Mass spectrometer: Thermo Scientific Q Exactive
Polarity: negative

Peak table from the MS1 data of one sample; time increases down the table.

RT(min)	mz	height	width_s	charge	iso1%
12.52	214.833	2.1e5	16	-	-
12.53	126.905	3.4e5	3	-	-
12.54	212.835	1.8e5	19	-	-
12.56	142.996	3.9e5	127	-	-
12.60	126.905	3.5e5	4	-	-
12.64	133.064	2.3e5	6	-	-
12.64	141.071	2.0e5	7	-	-
12.65	132.966	2.4e5	2	-	-
12.65	140.964	2.1e5	2	-	-
12.66	350.041	1.9e5	24	-	-
12.69	141.070	2.1e5	4	-	-
12.75	88.040	4.0e5	34	-	-
12.76	175.036	3.7e5	8	-	-
12.76	250.031	1.9e5	27	-	-
12.77	193.065	2.8e5	8	-	-
12.77	231.024	2.5e5	24	-	-
12.77	145.989	4.0e5	3	-	-
12.77	132.965	3.3e5	3	-	-
12.77	305.905	3.1e5	6	-	-
12.77	306.253	2.3e5	5	-	-
12.77	132.030	2.3e5	7	-	-
12.78	168.028	1.0e6	12	1	5
12.78	403.556	1.3e6	10	2	27
12.78	228.049	5.3e5	11	1	7
12.78	306.248	3.5e5	9	1	10
12.78	133.063	3.5e5	4	-	-
12.78	261.987	2.2e5	10	-	-
12.78	475.112	1.9e5	10	1	20
12.78	808.119	1.8e5	10	1	27
12.79	148.050	2.8e5	10	-	-
12.79	315.081	2.2e5	7	-	-
12.80	133.064	2.9e5	4	-	-
12.81	305.907	4.1e5	2	1	11
12.81	132.965	3.7e5	3	-	-
12.81	140.964	2.1e5	3	-	-
12.81	118.010	1.9e5	3	-	-
12.83	74.025	5.6e5	4	-	-
12.83	146.102	3.8e5	2	-	-
12.83	106.041	3.2e5	1	-	-
12.83	613.161	4.5e5	13	-	-
12.83	361.997	4.1e5	19	-	-
12.83	133.063	3.9e5	2	-	-
12.83	635.143	2.8e5	15	-	-
12.83	118.092	2.7e5	2	-	-
12.83	141.070	2.1e5	3	-	-
12.84	272.089	4.5e5	18	-	-
12.85	145.990	2.9e5	5	-	-
12.85	309.076	2.2e5	18	1	18
12.86	173.057	3.9e5	8	-	-
12.86	305.907	4.2e5	6	3	72
12.87	225.004	9.6e5	22	1	12
12.88	135.019	3.7e5	30	-	-
12.88	136.024	1.9e5	3	-	-
12.88	220.065	3.5e5	7	-	-
12.90	440.133	1.1e6	6	1	21
12.90	304.061	7.4e5	14	-	-
12.90	279.035	2.9e5	14	-	-
12.90	367.057	2.4e5	7	-	-
12.90	158.043	2.0e5	10	-	-
12.91	118.010	4.0e5	8	-	-
12.91	126.905	3.8e5	22	-	-
12.91	328.080	2.4e5	5	-	-
12.92	294.013	4.7e5	22	-	-
12.92	148.033	4.3e5	40	-	-
12.92	406.002	3.4e5	8	1	24
12.92	191.056	2.9e5	33	-	-
12.92	233.992	2.7e5	20	-	-
12.92	383.052	3.7e5	6	-	-
12.92	245.067	2.9e5	8	-	-
12.92	120.055	1.9e5	24	-	-
12.93	96.991	4.6e5	2	-	-
12.94	382.551	1.3e6	7	1	9
12.94	203.056	9.9e5	5	1	9
12.94	163.025	3.3e5	40	-	-
12.94	136.024	1.9e5	16	-	-
12.94	353.050	1.8e5	15	-	-
12.94	200.054	8.9e5	23	-	-
12.94	305.045	7.0e5	18	-	-
12.94	370.128	5.2e5	7	-	-
12.94	563.124	4.6e5	5	1	23
12.94	217.072	4.3e5	6	1	10
12.94	72.009	4.0e5	35	-	-
12.94	235.992	3.7e5	7	-	-
12.94	133.062	3.6e5	2	-	-
12.94	299.025	3.4e5	9	1	18
12.94	426.026	2.5e5	12	-	-
12.94	305.904	2.2e5	4	-	-
12.94	296.009	2.1e5	18	-	-
12.94	766.109	2.1e5	6	-	-
12.94	141.069	1.9e5	8	-	-
12.95	96.990	8.5e5	5	-	-
12.95	219.051	3.9e5	26	-	-
12.95	223.025	1.9e5	11	-	-
12.95	132.965	4.0e5	2	-	-
12.96	96.930	1.2e6	3	-	-
12.96	96.924	2.4e5	2	-	-
12.96	314.966	2.4e5	6	-	-
12.97	260.058	9.6e5	5	-	-
12.97	87.009	7.8e5	174	-	-
12.97	133.064	3.6e5	3	-	-
12.97	337.035	3.2e5	7	-	-
12.97	344.006	3.0e5	5	-	-
12.97	259.062	2.5e5	9	-	-
12.98	144.078	8.2e5	4	-	-
12.98	415.067	1.9e5	5	-	-
12.98	132.900	1.1e6	1	-	-
12.98	402.029	1.0e6	6	1	11
12.98	137.892	7.4e5	1	-	-
12.98	303.036	2.8e5	7	2	36
12.99	293.019	5.8e5	6	-	-
12.99	241.994	4.0e5	9	-	-
12.99	628.057	2.2e5	8	-	-
12.99	389.051	2.1e5	4	-	-
12.99	97.959	8.0e5	6	-	-
13.00	216.910	1.1e6	7	-	-
13.00	118.942	7.4e5	9	-	-
13.00	178.963	6.8e5	9	-	-
13.00	196.931	1.9e5	4	-	-
13.00	174.937	1.3e6	6	-	-
13.00	302.534	1.2e6	8	-	-
13.00	196.923	1.0e6	4	-	-
13.00	196.885	7.6e5	6	-	-
13.00	252.915	5.4e5	6	-	-
13.00	238.000	2.6e5	10	-	-
13.00	195.927	2.5e5	3	-	-
13.01	144.078	1.1e6	6	-	-
13.01	160.062	1.0e6	9	1	7
13.01	88.988	6.8e5	21	-	-
13.01	387.036	2.1e5	5	-	-
13.03	134.865	6.0e5	7	-	-
13.03	535.037	4.1e5	8	1	19
13.03	136.863	2.9e5	7	-	-
13.03	388.056	2.2e5	5	-	-
13.03	209.009	2.0e5	8	-	-
13.06	129.019	1.1e6	10	-	-
13.06	189.041	9.4e5	31	1	8
13.06	85.030	4.1e5	14	-	-
13.06	144.067	3.6e5	25	-	-
13.06	111.009	3.3e5	13	-	-
13.06	390.056	2.9e5	7	-	-
13.06	165.019	2.6e5	54	-	-
13.06	289.068	2.4e5	7	-	-
13.09	157.014	4.9e5	8	-	-
13.09	353.078	3.7e5	10	-	-
13.09	299.025	3.4e5	13	-	-
13.09	149.009	2.1e5	18	-	-
13.12	321.088	1.4e6	13	1	10
13.12	613.141	1.2e6	10	1	24
13.12	145.006	4.3e5	13	-	-
13.12	132.966	3.5e5	27	-	-
13.12	145.119	2.5e5	10	-	-
13.12	566.123	2.5e5	8	-	-
13.12	571.068	2.3e5	8	-	-
13.12	406.002	1.8e5	10	-	-
13.15	127.051	1.4e6	13	1	5
13.15	227.065	7.5e5	12	-	-
13.15	129.056	6.9e5	325	1	10
13.15	432.559	6.9e5	8	-	-
13.15	101.024	5.9e5	321	-	-
13.15	587.030	4.7e5	10	1	16
13.15	158.939	4.0e5	17	-	-
13.15	189.052	3.9e5	8	-	-
13.15	103.040	3.4e5	290	-	-
13.15	167.044	3.1e5	15	-	-
13.15	117.929	2.8e5	45	-	-
13.15	99.926	2.6e5	27	-	-
13.15	146.059	2.4e5	13	-	-
13.18	354.062	1.4e6	8	1	9
13.18	194.906	1.2e6	29	-	-
13.18	252.486	5.7e5	8	-	-
13.18	505.979	5.3e5	8	-	-
13.18	115.921	3.8e5	19	-	-
13.18	145.117	3.6e5	12	-	-
13.18	329.031	3.5e5	8	-	-
13.18	236.953	3.2e5	22	-	-
13.18	447.091	3.0e5	8	-	-
13.18	208.058	2.3e5	13	-	-
13.18	335.065	2.0e5	15	-	-
13.20	156.028	2.8e5	14	-	-
13.20	249.987	2.2e5	15	-	-
13.20	343.092	2.1e5	12	-	-
13.20	195.906	2.1e5	27	-	-
13.20	261.073	2.0e5	10	-	-
13.23	378.098	3.7e5	10	-	-
13.23	248.072	3.1e5	19	-	-
13.26	146.966	8.5e5	10	-	-
13.26	126.905	4.4e5	30	-	-
13.26	235.954	3.4e5	19	-	-
13.26	610.114	3.0e5	10	-	-
13.26	140.963	2.5e5	24	-	-
13.26	78.959	2.2e5	7	-	-
13.26	278.001	2.1e5	10	-	-
13.28	261.062	2.4e5	19	-	-
13.28	104.001	2.0e5	12	-	-
13.32	338.067	1.1e6	10	1	10
13.32	171.006	1.0e6	15	-	-
13.32	186.038	4.5e5	15	-	-
13.34	323.029	1.0e6	14	1	9
13.34	289.010	9.2e5	8	2	19
13.34	333.060	8.3e5	10	1	10
13.34	296.052	5.6e5	8	-	-
13.34	205.035	5.3e5	19	-	-
13.34	300.049	3.9e5	17	-	-
13.34	174.016	2.6e5	14	-	-
13.34	313.975	2.1e5	8	-	-
13.34	601.009	2.0e5	8	-	-
13.37	75.009	1.2e6	136	-	-
13.37	110.985	1.1e6	14	-	-
13.37	535.085	6.9e5	8	2	42
13.37	166.975	3.7e5	14	-	-
13.37	244.114	2.5e5	225	-	-
13.40	122.025	8.1e5	20	1	7
13.40	540.054	6.3e5	10	1	18
13.40	318.096	5.9e5	8	-	-
13.40	131.046	2.8e5	22	-	-
13.40	237.084	2.6e5	7	-	-
13.40	141.071	2.3e5	42	-	-
13.40	104.070	1.9e5	17	-	-
13.46	275.078	2.1e5	15	-	-
13.48	275.125	8.2e5	10	1	14
13.48	445.053	6.4e5	8	1	15
13.48	187.109	2.8e5	10	-	-
13.48	287.100	2.0e5	12	-	-
13.51	668.564	1.5e6	7	1	34
13.51	742.069	1.4e6	10	1	31
13.51	639.106	1.2e6	7	2	63
13.51	667.566	1.1e6	7	-	-
13.51	335.025	1.1e6	8	2	26
13.51	689.047	1.0e6	8	1	25
13.51	158.939	9.7e5	8	-	-
13.51	344.020	4.7e5	8	2	22
13.51	633.128	3.4e5	8	1	21
13.51	336.025	2.6e5	8	-	-
13.51	345.017	2.5e5	8	-	-
13.51	679.055	2.1e5	7	1	57
13.51	678.056	2.1e5	8	-	-
13.51	575.032	1.9e5	7	-	-
13.54	481.001	7.8e5	14	1	18
13.54	247.971	6.4e5	19	1	9
13.54	541.021	4.9e5	12	1	19
13.54	587.526	2.4e5	7	-	-
13.57	259.023	1.2e6	13	1	8
13.57	174.993	1.1e6	120	1	5
13.57	425.081	5.7e5	13	1	17
13.57	201.026	4.4e5	60	1	12
13.57	132.982	3.6e5	115	-	-
13.57	362.051	3.3e5	10	-	-
13.57	527.971	2.7e5	15	-	-
13.57	106.041	2.6e5	10	-	-
13.57	262.033	2.5e5	8	-	-
13.57	293.486	2.0e5	12	-	-
13.59	265.043	5.5e5	10	-	-
13.59	252.491	3.9e5	15	-	-
13.59	466.107	1.9e5	8	-	-
13.62	111.009	8.1e5	15	-	-
13.62	135.895	7.3e5	7	-	-
13.62	125.900	4.9e5	13	-	-
13.62	98.967	4.8e5	7	-	-
13.62	765.042	4.7e5	8	-	-
13.62	402.995	3.9e5	23	1	11
13.62	442.017	2.7e5	22	-	-
13.62	767.038	2.2e5	8	-	-
13.65	197.895	7.8e5	40	1	13
13.65	482.962	6.6e5	17	1	11
13.65	184.986	4.7e5	19	-	-
13.65	78.936	4.0e5	7	-	-
13.65	194.901	3.7e5	31	-	-
13.65	178.884	3.2e5	40	-	-
13.65	370.979	2.5e5	10	-	-
13.65	198.893	2.2e5	15	-	-
13.68	123.902	1.3e6	147	-	-
13.68	96.933	1.2e6	8	-	-
13.68	507.993	2.4e5	17	-	-
13.68	98.956	2.0e5	32	-	-
13.71	97.006	1.4e6	10	-	-
13.71	277.033	1.4e6	8	-	-
13.71	603.966	9.2e5	13	1	11
13.71	132.946	9.1e5	19	-	-
13.71	78.937	7.3e5	10	-	-
13.71	254.959	6.1e5	22	-	-
13.71	195.036	5.0e5	11	-	-
13.71	239.017	4.3e5	29	-	-
13.71	524.000	3.1e5	15	-	-
13.71	202.012	2.4e5	17	-	-
13.71	481.978	2.4e5	15	-	-
13.71	78.986	2.3e5	15	-	-
13.71	97.042	2.1e5	13	-	-
13.71	701.943	1.9e5	15	-	-
13.71	175.947	1.8e5	56	-	-
13.73	198.918	7.9e5	24	-	-
13.73	194.861	7.6e5	10	-	-
13.73	512.823	7.2e5	15	-	-
13.73	125.900	4.9e5	17	-	-
13.73	586.854	4.2e5	13	-	-
13.73	195.031	3.9e5	13	-	-
13.73	176.862	3.0e5	19	-	-
13.73	610.800	2.9e5	20	-	-
13.73	78.932	2.5e5	22	-	-
13.73	88.988	2.5e5	60	-	-
13.73	404.054	2.5e5	22	-	-
13.73	209.030	2.1e5	44	-	-
13.73	398.886	1.8e5	12	-	-
13.76	412.883	1.5e6	19	-	-
13.76	158.925	1.3e6	15	-	-
13.76	488.878	1.3e6	12	-	-
13.76	159.965	7.8e5	84	-	-
13.76	510.859	5.6e5	24	-	-
13.76	97.974	4.4e5	26	-	-
13.76	521.983	2.6e5	24	-	-
13.76	140.977	2.3e5	22	-	-
13.76	336.888	2.2e5	39	-	-
13.76	278.950	2.0e5	19	-	-
13.76	450.123	2.0e5	13	-	-
13.76	294.872	1.9e5	20	-	-
13.79	451.126	9.2e5	13	-	-
13.79	413.171	8.8e5	13	-	-
13.79	78.936	6.7e5	9	-	-
13.79	194.858	6.4e5	13	-	-
13.79	334.880	4.4e5	38	-	-
13.79	414.846	4.2e5	12	-	-
13.79	198.983	3.9e5	41	-	-
13.79	134.943	2.9e5	24	-	-
13.79	549.103	2.7e5	13	-	-
13.79	176.859	2.5e5	12	-	-
13.79	78.932	2.4e5	8	-	-
13.79	78.986	2.2e5	15	-	-
13.82	353.150	6.5e5	13	-	-
13.82	78.982	6.0e5	17	-	-
13.82	608.837	2.5e5	22	-	-
13.82	177.013	2.3e5	15	-	-
13.82	99.009	2.2e5	179	-	-
13.84	97.007	1.4e6	15	-	-
13.84	96.932	8.5e5	5	-	-
13.99	106.041	4.2e5	7	-	-
13.99	211.001	3.9e5	14	-	-
14.02	125.900	3.5e5	19	-	-
14.05	140.012	7.0e5	12	-	-
14.05	423.030	4.3e5	18	-	-
14.11	76.970	2.4e5	24	-	-
14.16	97.006	4.6e5	12	-	-
14.19	106.041	3.9e5	7	-	-
14.25	96.933	4.6e5	14	-	-
14.31	76.970	2.8e5	12	-	-
14.33	74.025	6.5e5	23	-	-
14.36	378.013	6.7e5	30	-	-
14.39	96.940	9.1e5	12	-	-
14.39	242.201	2.6e5	15	-	-
14.39	475.990	2.4e5	32	-	-
14.42	182.059	3.8e5	35	-	-
14.42	97.006	3.7e5	8	-	-
14.42	324.083	2.6e5	42	1	12
14.42	362.039	2.5e5	32	-	-
14.45	122.985	3.8e5	39	-	-
14.45	425.146	2.5e5	29	1	17
14.45	218.036	2.4e5	40	-	-
14.45	463.102	1.8e5	23	-	-
14.50	244.059	7.8e5	40	-	-
14.53	131.091	2.4e5	144	-	-
14.59	241.958	2.3e5	18	-	-
14.62	337.001	5.9e5	19	1	11
14.62	76.970	2.9e5	19	-	-
14.64	242.199	2.3e5	35	-	-
14.67	97.000	1.0e6	27	-	-
14.67	97.006	2.8e5	30	-	-
14.70	74.025	5.8e5	20	-	-
14.73	125.900	3.3e5	39	-	-
14.78	96.939	8.1e5	12	-	-
14.78	96.933	2.8e5	15	-	-
14.81	76.970	3.1e5	20	-	-
14.84	97.000	7.6e5	15	-	-
14.90	96.940	7.4e5	17	-	-
15.02	97.000	7.2e5	11	-	-
15.03	112.986	7.1e5	202	-	-
15.03	74.025	5.0e5	7	-	-
15.03	73.029	4.9e5	170	-	-
15.04	136.892	6.7e5	1	-	-
15.04	98.967	5.0e5	1	-	-
15.04	125.900	3.2e5	13	-	-
15.04	132.868	2.4e5	1	-	-
15.04	135.895	1.9e5	1	-	-
15.04	96.939	6.9e5	5	-	-
15.05	115.077	3.7e5	135	1	8
15.06	97.001	6.4e5	3	-	-
15.10	96.933	2.4e5	3	-	-
15.10	97.001	4.8e5	4	-	-
15.11	97.000	6.7e5	3	-	-
15.11	96.939	6.7e5	2	-	-
15.13	96.940	5.9e5	1	-	-
15.15	97.006	2.3e5	5	-	-
15.16	74.025	4.5e5	3	-	-
15.16	96.940	6.2e5	1	-	-
15.16	96.999	2.1e5	3	-	-
15.17	96.933	2.3e5	6	-	-
15.18	119.017	1.5e6	87	-	-
15.22	74.025	4.7e5	3	-	-
15.23	119.017	1.4e6	28	-	-
15.23	195.906	2.0e5	48	1	16
15.23	96.933	2.1e5	8	-	-
15.24	96.939	6.3e5	2	-	-
15.24	74.025	4.6e5	2	-	-
